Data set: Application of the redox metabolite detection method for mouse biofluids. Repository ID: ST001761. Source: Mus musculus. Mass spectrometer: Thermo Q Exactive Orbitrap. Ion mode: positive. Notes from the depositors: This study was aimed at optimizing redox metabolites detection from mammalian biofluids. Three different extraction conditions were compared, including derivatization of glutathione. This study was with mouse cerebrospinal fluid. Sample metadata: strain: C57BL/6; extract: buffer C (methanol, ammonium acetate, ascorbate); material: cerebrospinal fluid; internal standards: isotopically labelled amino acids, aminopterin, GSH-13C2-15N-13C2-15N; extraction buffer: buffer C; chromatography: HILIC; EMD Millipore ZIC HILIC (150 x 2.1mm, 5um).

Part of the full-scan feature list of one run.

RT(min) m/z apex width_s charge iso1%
19.71 941.717 2.7e4 21 - -
19.71 465.885 2.6e4 18 - -
19.74 128.993 1.1e5 9 - -
19.74 169.949 8.9e4 30 - -
19.74 685.828 7.0e4 27 - -
19.74 689.772 6.5e4 29 - -
19.74 773.755 6.0e4 41 - -
19.74 817.720 4.2e4 21 - -
19.74 624.329 2.6e4 14 - -
19.76 128.915 1.1e5 26 - -
19.76 888.739 8.2e4 20 - -
19.76 173.078 5.2e4 35 - -
19.76 528.855 4.8e4 30 - -
19.76 699.795 4.1e4 38 - -
19.76 98.096 2.5e4 26 - -
19.79 215.125 6.5e4 41 - -
19.79 678.777 5.5e4 26 - -
19.79 261.120 5.3e4 39 - -
19.79 128.967 4.5e4 30 - -
19.79 248.931 3.2e4 26 - -
19.79 677.311 2.8e4 12 - -
19.79 652.757 2.2e4 17 - -
19.81 864.783 9.0e4 17 - -
19.81 526.830 4.4e4 38 - -
19.81 128.964 4.4e4 35 - -
19.81 139.050 3.1e4 12 - -
19.84 822.741 4.6e4 24 - -
19.87 128.961 9.9e4 35 - -
19.89 784.740 4.8e4 54 - -
19.89 923.682 2.9e4 9 - -
19.89 116.071 2.0e4 23 - -
19.92 128.993 5.3e4 12 - -
19.92 731.761 4.1e4 9 - -
19.92 834.284 2.4e4 9 - -
19.92 175.112 2.0e4 9 - -
19.94 164.128 3.0e4 14 - -
19.94 96.044 2.1e4 12 - -
19.99 74.098 5.4e4 24 - -
19.99 531.816 4.6e4 26 - -
19.99 238.180 2.5e4 53 - -
19.99 237.169 2.1e4 48 - -
19.99 124.076 1.8e4 17 - -
20.02 498.830 4.4e4 23 - -
20.02 637.779 2.8e4 12 - -
20.02 532.384 2.1e4 42 - -
20.02 416.373 1.8e4 20 - -
20.02 141.102 1.5e4 14 - -
20.04 584.798 4.4e4 35 - -
20.04 551.813 4.4e4 17 - -
20.04 524.835 2.9e4 21 - -
20.07 74.098 4.4e4 17 - -
20.07 74.099 3.8e4 11 - -
20.07 676.771 2.7e4 15 - -
20.07 590.807 2.7e4 24 - -
20.07 88.112 2.2e4 18 - -
20.07 109.076 2.0e4 24 - -
20.09 546.793 3.8e4 17 - -
20.09 611.804 3.4e4 11 - -
20.09 576.410 3.1e4 39 - -
20.09 444.851 2.8e4 44 - -
20.09 692.748 2.8e4 12 - -
20.09 358.880 2.7e4 15 - -
20.09 228.006 2.5e4 9 - -
20.09 454.842 2.4e4 17 - -
20.09 480.820 2.4e4 17 - -
20.09 154.123 2.0e4 20 - -
20.09 113.071 1.7e4 15 - -
20.12 398.872 3.2e4 35 - -
20.12 714.765 2.4e4 9 - -
20.14 674.746 6.5e4 9 - -
20.14 608.776 5.0e4 15 - -
20.14 652.760 4.6e4 15 - -
20.14 139.050 4.2e4 15 - -
20.14 549.804 3.9e4 18 - -
20.14 613.778 3.1e4 9 - -
20.14 142.086 3.0e4 29 - -
20.14 842.705 2.8e4 8 - -
20.17 502.812 8.8e4 15 - -
20.17 586.784 4.4e4 17 - -
20.17 736.746 3.0e4 9 - -
20.17 120.044 3.0e4 29 - -
20.17 820.728 2.1e4 11 - -
20.17 502.838 1.9e4 6 - -
20.19 462.820 1.1e5 17 - -
20.19 630.782 2.9e4 11 - -
20.19 464.843 2.7e4 20 - -
20.19 164.128 2.5e4 21 - -
20.19 346.894 2.2e4 6 - -
20.19 164.136 1.7e4 14 - -
20.19 161.132 1.7e4 12 - -
20.19 277.179 1.5e4 8 - -
20.19 524.819 1.5e4 11 - -
20.22 568.783 8.4e4 15 - -
20.22 436.840 4.2e4 17 - -
20.22 440.837 3.3e4 24 - -
20.22 685.201 2.4e4 48 - -
20.22 240.930 2.0e4 27 - -
20.22 121.101 1.7e4 33 - -
20.24 334.873 5.3e4 21 - -
20.24 139.018 4.3e4 27 - -
20.24 584.757 3.5e4 14 - -
20.24 268.902 3.5e4 21 - -
20.24 518.786 3.1e4 17 - -
20.24 668.731 2.9e4 12 - -
20.27 478.794 5.4e4 18 - -
20.27 418.856 3.4e4 21 - -
20.27 430.823 3.2e4 14 - -
20.27 292.882 2.5e4 18 - -
20.27 562.766 2.3e4 12 - -
20.29 412.822 7.5e4 24 - -
20.29 224.912 5.9e4 17 - -
20.29 390.830 3.7e4 23 - -
20.29 252.889 2.5e4 24 - -
20.29 322.877 2.4e4 24 - -
20.29 138.103 2.1e4 14 - -
20.32 330.876 3.9e4 15 - -
20.32 473.131 2.7e4 35 - -
20.32 126.066 1.7e4 15 - -
20.32 170.129 1.7e4 14 - -
20.32 142.142 1.7e4 17 - -
20.32 121.086 1.6e4 14 - -
20.34 372.829 1.0e5 26 - -
20.34 428.796 4.2e4 29 - -
20.34 534.761 2.8e4 11 - -
20.34 302.902 2.5e4 21 - -
20.34 308.856 1.9e4 29 - -
20.34 133.101 1.9e4 20 - -
20.34 175.112 1.8e4 12 - -
20.34 165.139 1.8e4 15 - -
20.34 97.076 1.7e4 36 - -
20.34 159.100 1.4e4 20 - -
20.37 146.926 1.1e5 42 - -
20.37 74.098 4.0e4 15 - -
20.37 494.767 3.0e4 27 - -
20.37 284.920 2.6e4 24 - -
20.37 600.731 2.3e4 12 - -
20.37 404.824 2.1e4 20 - -
20.37 153.139 2.0e4 14 - -
20.37 228.170 1.9e4 21 - -
20.37 170.093 1.6e4 17 - -
20.37 152.118 1.6e4 15 - -
20.39 196.938 5.2e4 38 - -
20.39 222.917 3.9e4 32 - -
20.39 99.055 2.5e4 27 - -
20.39 126.103 1.8e4 14 - -
20.39 239.102 1.8e4 17 - -
20.39 254.175 1.7e4 12 - -
20.39 294.206 1.6e4 20 - -
20.39 300.201 1.6e4 9 - -
20.39 124.042 1.4e4 8 - -
20.42 446.796 2.4e4 26 - -
20.42 284.149 2.0e4 11 - -
20.42 144.102 2.0e4 38 - -
20.44 388.803 5.0e4 30 - -
20.44 243.980 4.1e4 27 - -
20.44 232.040 4.0e4 36 - -
20.44 510.741 2.5e4 21 - -
20.44 91.054 2.2e4 26 - -
20.44 96.928 2.1e4 17 - -
20.44 145.931 2.0e4 20 - -
20.44 578.741 1.9e4 18 - -
20.44 539.163 1.9e4 17 - -
20.44 324.830 1.9e4 18 - -
20.44 456.812 1.6e4 21 - -
20.47 350.847 3.4e4 32 - -
20.47 198.923 2.6e4 24 - -
20.47 159.065 2.2e4 26 - -
20.47 195.088 2.0e4 12 - -
20.47 322.295 1.7e4 39 - -
20.47 182.009 1.4e4 20 - -
20.49 573.220 3.2e4 35 - -
20.49 268.863 3.0e4 30 - -
20.49 238.891 2.7e4 21 - -
20.49 208.133 1.8e4 17 - -
20.49 193.170 1.6e4 14 - -
20.49 113.071 1.5e4 17 - -
20.49 594.714 1.4e4 14 - -
20.49 80.049 1.4e4 26 - -
20.52 139.018 4.9e4 11 - -
20.52 406.804 3.0e4 29 - -
20.52 444.769 2.4e4 20 - -
20.52 332.005 2.2e4 50 - -
20.52 153.066 1.5e4 11 - -
20.52 112.039 1.5e4 17 - -
20.54 284.837 2.9e4 23 - -
20.54 212.912 2.7e4 21 - -
20.54 366.821 2.4e4 23 - -
20.54 157.086 2.4e4 9 - -
20.54 172.919 2.2e4 21 - -
20.57 322.832 1.0e5 24 - -
20.57 94.930 9.8e4 26 - -
20.57 216.868 6.0e4 21 - -
20.57 234.869 5.8e4 24 - -
20.57 178.873 5.6e4 23 - -
20.57 338.805 3.6e4 18 - -
20.57 404.777 3.0e4 21 - -
20.57 422.778 2.6e4 14 - -
20.57 218.891 2.4e4 21 - -
20.57 354.826 2.0e4 20 - -
20.57 202.892 2.0e4 23 - -
20.57 405.299 1.9e4 21 - -
20.57 123.092 1.8e4 20 - -
20.57 114.066 1.4e4 12 - -
20.57 197.117 1.4e4 21 - -
20.59 300.841 4.4e4 27 - -
20.59 175.112 2.8e4 17 - -
20.59 126.091 2.8e4 17 - -
20.59 356.807 2.6e4 15 - -
20.59 328.873 2.1e4 26 - -
20.59 138.066 1.5e4 21 - -
20.62 298.813 4.9e4 17 - -
20.62 258.884 3.5e4 20 - -
20.62 194.877 2.4e4 21 - -
20.62 153.102 2.2e4 29 - -
20.62 316.815 2.0e4 8 - -
20.62 326.146 1.5e4 18 - -
20.64 316.869 2.6e4 26 - -
20.64 278.269 1.6e4 38 - -
20.67 200.201 1.8e4 9 - -
20.67 356.889 1.5e4 11 - -
20.69 340.833 4.7e4 32 - -
20.69 169.170 2.1e4 27 - -
20.72 482.404 1.6e4 9 - -
20.75 213.185 1.6e4 8 - -
20.82 123.080 2.5e4 59 - -
20.82 118.123 1.6e4 9 - -
20.82 155.154 1.5e4 14 - -
20.90 84.044 2.2e4 42 - -
